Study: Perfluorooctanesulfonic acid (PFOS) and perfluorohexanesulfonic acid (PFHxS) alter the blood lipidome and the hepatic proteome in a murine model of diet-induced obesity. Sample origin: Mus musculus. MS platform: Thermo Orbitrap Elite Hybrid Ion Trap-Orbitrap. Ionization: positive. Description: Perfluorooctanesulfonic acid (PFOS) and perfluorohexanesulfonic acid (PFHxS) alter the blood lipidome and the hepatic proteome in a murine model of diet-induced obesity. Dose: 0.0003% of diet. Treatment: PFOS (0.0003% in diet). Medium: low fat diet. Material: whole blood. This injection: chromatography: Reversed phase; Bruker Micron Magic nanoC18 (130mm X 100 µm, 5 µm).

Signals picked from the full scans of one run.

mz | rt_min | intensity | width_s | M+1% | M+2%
367.173 | 21.89 | 2.9e3 | 114 | 26 | -
357.062 | 21.89 | 2.4e3 | 13 | - | -
353.157 | 21.89 | 2.0e3 | 52 | - | -
451.230 | 21.89 | 1.9e3 | 76 | - | -
476.199 | 21.89 | 1.3e3 | 215 | - | -
385.235 | 21.89 | 1.2e3 | 85 | - | -
352.238 | 21.89 | 8.2e2 | 58 | - | -
391.727 | 21.89 | 8.1e2 | 19 | - | -
420.319 | 21.89 | 7.9e2 | 57 | - | -
579.106 | 21.93 | 9.9e3 | 1792 | - | -
353.193 | 21.93 | 4.8e3 | 81 | - | -
449.114 | 21.93 | 4.6e3 | 1785 | - | -
357.073 | 21.93 | 4.0e3 | 45 | - | -
411.235 | 21.93 | 2.2e3 | 180 | - | -
426.291 | 21.93 | 1.4e3 | 112 | - | -
375.095 | 21.93 | 1.4e3 | 67 | - | -
454.970 | 21.93 | 1.3e3 | 39 | - | -
469.241 | 21.93 | 1.2e3 | 65 | 46 | -
455.313 | 21.93 | 1.1e3 | 73 | - | -
375.047 | 21.93 | 9.2e2 | 16 | - | -
395.304 | 21.93 | 8.8e2 | 19 | - | -
470.081 | 21.93 | 7.8e2 | 29 | - | -
405.210 | 21.93 | 7.8e2 | 31 | - | -
542.120 | 21.96 | 6.7e3 | 558 | - | -
371.315 | 21.96 | 5.6e3 | 103 | 25 | -
543.117 | 21.96 | 4.3e3 | 521 | 33 | -
583.293 | 21.96 | 3.3e3 | 9 | - | -
392.288 | 21.96 | 2.6e3 | 85 | - | -
415.273 | 21.96 | 1.7e3 | 31 | - | -
668.406 | 21.96 | 1.5e3 | 15 | - | -
359.240 | 21.96 | 1.5e3 | 149 | - | -
408.207 | 21.96 | 1.4e3 | 193 | - | -
455.225 | 21.96 | 1.4e3 | 113 | - | -
561.311 | 21.96 | 1.4e3 | 18 | - | -
371.204 | 21.96 | 1.2e3 | 60 | - | -
798.469 | 21.96 | 1.2e3 | 28 | 52 | -
385.210 | 21.96 | 7.7e2 | 79 | - | -
395.168 | 21.96 | 7.6e2 | 111 | - | -
581.102 | 21.99 | 3.2e3 | 1367 | - | -
578.338 | 21.99 | 3.2e3 | 15 | 32 | -
417.210 | 21.99 | 2.3e3 | 13 | - | -
601.087 | 21.99 | 1.8e3 | 210 | 54 | -
391.225 | 21.99 | 1.7e3 | 30 | - | -
527.069 | 21.99 | 1.5e3 | 198 | 36 | -
402.216 | 21.99 | 1.4e3 | 36 | - | -
505.241 | 21.99 | 8.9e2 | 20 | - | -
589.845 | 21.99 | 8.9e2 | 37 | - | -
430.265 | 21.99 | 8.5e2 | 37 | - | -
673.362 | 21.99 | 8.2e2 | 15 | - | -
417.040 | 21.99 | 7.7e2 | 116 | - | -
499.275 | 22.04 | 4.0e3 | 19 | 36 | -
455.249 | 22.04 | 2.6e3 | 17 | - | -
432.274 | 22.04 | 1.5e3 | 49 | - | -
580.124 | 22.04 | 1.5e3 | 265 | - | -
597.132 | 22.04 | 9.9e2 | 113 | - | -
604.354 | 22.12 | 1.4e4 | 19 | 27 | -
587.327 | 22.12 | 1.1e4 | 19 | - | -
521.257 | 22.12 | 8.5e3 | 19 | 20 | -
477.230 | 22.12 | 4.6e3 | 19 | - | -
433.204 | 22.12 | 1.8e3 | 23 | - | -
382.690 | 22.12 | 8.5e2 | 16 | - | -
410.729 | 22.12 | 8.2e2 | 21 | - | -
611.315 | 22.12 | 8.1e2 | 16 | - | -
481.262 | 22.19 | 3.7e3 | 16 | 23 | -
467.225 | 22.19 | 1.1e3 | 152 | - | -
508.101 | 22.19 | 7.7e2 | 39 | - | -
395.062 | 22.24 | 1.2e3 | 214 | - | -
415.254 | 22.24 | 8.7e2 | 67 | - | -
363.022 | 22.24 | 7.9e2 | 54 | - | -
684.203 | 22.26 | 1.6e4 | 281 | 54 | 39
758.221 | 22.26 | 3.3e3 | 229 | - | -
759.222 | 22.26 | 2.8e3 | 92 | 58 | -
689.158 | 22.26 | 1.9e3 | 158 | 63 | -
374.080 | 22.26 | 1.0e3 | 87 | - | -
483.133 | 22.26 | 9.2e2 | 152 | - | -
389.132 | 22.26 | 8.5e2 | 14 | - | -
541.159 | 22.26 | 8.5e2 | 110 | - | -
615.139 | 22.29 | 4.7e3 | 676 | - | -
411.145 | 22.29 | 2.0e3 | 13 | 36 | -
614.178 | 22.29 | 1.8e3 | 582 | - | -
490.322 | 22.29 | 1.5e3 | 11 | - | -
361.032 | 22.29 | 1.2e3 | 103 | - | -
459.172 | 22.31 | 1.7e3 | 558 | - | -
842.495 | 22.31 | 1.4e3 | 18 | - | -
495.277 | 22.31 | 1.1e3 | 11 | - | -
529.072 | 22.31 | 9.4e2 | 106 | - | -
413.160 | 22.31 | 8.8e2 | 14 | - | -
419.011 | 22.31 | 7.7e2 | 35 | - | -
424.229 | 22.35 | 2.8e3 | 23 | - | -
437.215 | 22.35 | 1.1e3 | 328 | - | -
688.198 | 22.35 | 9.5e2 | 127 | - | -
381.022 | 22.37 | 3.5e3 | 18 | 22 | -
616.139 | 22.37 | 2.3e3 | 311 | - | -
550.217 | 22.37 | 2.3e3 | 538 | - | -
421.752 | 22.37 | 2.0e3 | 17 | 60 | -
432.742 | 22.37 | 1.6e3 | 26 | - | -
698.255 | 22.37 | 1.1e3 | 353 | - | -
432.211 | 22.37 | 9.6e2 | 23 | - | -
401.984 | 22.37 | 8.6e2 | 118 | - | -
404.233 | 22.37 | 8.2e2 | 31 | - | -
